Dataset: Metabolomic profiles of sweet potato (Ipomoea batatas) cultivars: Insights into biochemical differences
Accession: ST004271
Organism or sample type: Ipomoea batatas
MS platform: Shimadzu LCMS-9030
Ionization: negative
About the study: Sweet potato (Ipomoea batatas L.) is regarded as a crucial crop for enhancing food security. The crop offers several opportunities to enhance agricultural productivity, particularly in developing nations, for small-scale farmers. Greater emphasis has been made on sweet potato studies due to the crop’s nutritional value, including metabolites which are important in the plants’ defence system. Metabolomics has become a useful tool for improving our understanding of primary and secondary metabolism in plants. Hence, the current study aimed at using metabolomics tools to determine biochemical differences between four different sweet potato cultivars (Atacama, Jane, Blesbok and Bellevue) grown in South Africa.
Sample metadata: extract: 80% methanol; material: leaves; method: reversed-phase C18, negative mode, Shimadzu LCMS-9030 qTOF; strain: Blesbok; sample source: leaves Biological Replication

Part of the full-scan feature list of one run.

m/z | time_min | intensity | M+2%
652.2163 | 4.07 | 2.5e3 | -
550.2417 | 4.07 | 2.3e3 | -
609.2212 | 4.07 | 2.2e3 | -
710.1811 | 4.07 | 1.9e3 | -
587.2358 | 4.07 | 1.5e3 | -
561.1264 | 4.07 | 1.5e3 | -
917.3113 | 4.07 | 9.0e2 | -
451.1633 | 4.08 | 2.3e3 | -
738.1779 | 4.08 | 2.0e3 | -
741.2449 | 4.08 | 1.6e3 | -
592.2536 | 4.08 | 1.4e3 | -
537.2115 | 4.08 | 1.2e3 | -
583.2146 | 4.08 | 9.4e2 | -
459.1308 | 4.08 | 8.8e2 | -
661.1614 | 4.08 | 8.5e2 | -
523.1821 | 4.08 | 8.4e2 | -
516.2602 | 4.08 | 2.1e3 | -
229.1447 | 4.08 | 2.1e3 | -
548.2291 | 4.08 | 1.3e3 | -
786.2297 | 4.08 | 1.2e3 | -
571.1741 | 4.08 | 9.4e2 | -
612.1815 | 4.08 | 9.1e2 | -
945.2518 | 4.08 | 1.9e3 | -
437.1457 | 4.08 | 1.7e3 | -
769.3332 | 4.08 | 1.7e3 | -
501.1396 | 4.08 | 1.3e3 | -
697.2165 | 4.08 | 1.3e3 | -
509.2062 | 4.08 | 1.2e3 | -
433.2454 | 4.08 | 1.1e3 | -
593.2592 | 4.08 | 1.1e3 | -
913.3709 | 4.08 | 9.6e2 | -
531.2516 | 4.08 | 9.4e2 | -
391.2707 | 4.08 | 9.1e2 | -
903.3320 | 4.08 | 8.8e2 | -
997.2927 | 4.08 | 8.6e2 | -
534.1699 | 4.08 | 8.3e2 | -
837.2771 | 4.08 | 8.3e2 | -
805.3887 | 4.09 | 1.4e3 | -
389.1820 | 4.09 | 1.3e3 | -
469.2178 | 4.09 | 1.2e3 | -
